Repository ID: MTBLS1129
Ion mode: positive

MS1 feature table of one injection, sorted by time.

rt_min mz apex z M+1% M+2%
3.47 603.243 4.2e3 2 62 -
3.48 869.618 4.8e3 - - -
3.48 304.248 9.0e3 - - -
3.48 231.910 6.0e3 - - -
3.48 177.951 5.0e3 - - -
3.49 654.859 5.9e3 2 83 -
3.50 331.208 7.7e3 1 19 -
3.50 622.824 6.1e3 - - -
3.50 622.573 4.3e3 - - -
3.50 585.124 3.9e3 - - -
3.51 98.985 4.3e3 - - -
3.51 646.340 3.7e3 - - -
3.52 316.054 1.8e4 - - -
3.52 318.879 1.4e4 - - -
3.52 188.919 1.1e4 - - -
3.52 231.908 9.8e3 - - -
3.52 280.096 7.2e3 - - -
3.52 273.955 7.0e3 - - -
3.52 257.979 4.1e3 - - -
3.53 763.435 1.3e4 2 97 -
3.54 193.131 4.4e3 - - -
3.54 255.945 1.2e4 - - -
3.56 678.772 2.9e4 - - -
3.56 847.963 2.6e4 2 63 -
3.56 848.215 2.4e4 - - -
3.56 678.973 1.9e4 - - -
3.56 678.374 1.8e4 1 30 -
3.56 847.711 1.3e4 1 53 -
3.56 679.177 1.0e4 - - -
3.56 686.157 8.8e3 - - -
3.56 686.361 8.2e3 - - -
3.56 857.446 5.5e3 2 68 -
3.56 685.958 4.8e3 - - -
3.56 857.199 3.9e3 2 152 -
3.56 272.933 8.2e3 - - -
3.56 686.565 5.7e3 - - -
3.57 678.571 2.5e4 - - -
3.57 594.539 1.2e4 - - -
3.57 594.290 9.1e3 2 89 -
3.57 792.048 5.5e3 3 143 -
3.57 786.724 4.2e3 3 116 -
3.60 640.978 4.9e3 3 143 -
3.60 367.420 4.2e3 - - -
3.60 659.936 3.8e3 3 79 -
3.60 725.844 2.3e4 2 76 -
3.60 733.828 1.8e4 2 76 -
3.60 717.860 1.5e4 2 72 -
3.60 471.916 1.3e4 - - -
3.60 489.890 1.2e4 - - -
3.60 736.836 9.6e3 1 30 -
3.60 563.809 6.6e3 2 56 -
3.60 484.229 5.9e3 3 71 -
3.60 970.420 5.2e3 2 92 -
3.60 199.188 4.8e3 - - -
3.60 490.227 4.8e3 - - -
3.60 728.854 4.1e3 2 97 -
3.60 472.581 4.0e3 - - -
3.61 998.503 1.2e4 1 21 -
3.61 832.252 8.8e3 - - -
3.61 998.294 8.2e3 1 19 -
3.61 733.403 6.2e3 - - -
3.61 771.905 6.2e3 2 74 -
3.61 998.096 5.8e3 1 49 -
3.61 832.585 5.6e3 - - -
3.61 998.891 4.7e3 - - -
3.61 832.082 8.7e3 3 84 -
3.61 998.700 6.0e3 - - -
3.61 236.164 5.1e3 - - -
3.62 295.048 4.1e3 - - -
3.62 149.059 1.3e4 - - -
3.62 430.333 6.6e3 - - -
3.62 217.104 3.9e3 - - -
3.63 177.951 5.1e3 - - -
3.63 646.323 1.5e4 2 111 -
3.63 861.423 6.0e3 3 155 -
3.63 656.058 4.0e3 - - -
3.64 646.576 2.1e4 2 40 -
3.64 703.573 5.4e3 - - -
3.64 312.152 4.9e3 - - -
3.64 736.398 1.4e4 2 46 -
3.64 456.186 8.9e3 - - -
3.64 736.146 8.8e3 2 130 -
3.65 788.929 9.3e3 - - -
3.65 789.184 8.9e3 - - -
3.65 788.680 4.9e3 - - -
3.65 371.265 4.0e3 - - -
3.66 234.203 3.9e3 - - -
3.67 257.979 4.0e3 - - -
3.68 737.402 2.4e4 - - -
3.68 884.677 2.2e4 - - -
3.68 737.237 1.8e4 3 99 -
3.68 737.734 1.4e4 - - -
3.68 688.382 8.8e3 - - -
3.68 885.282 7.0e3 - - -
3.68 884.276 6.8e3 - - -
3.68 743.722 6.0e3 - - -
3.68 688.714 5.3e3 - - -
3.68 892.268 4.8e3 - - -
3.68 892.479 4.5e3 - - -
3.68 743.558 4.2e3 3 116 -
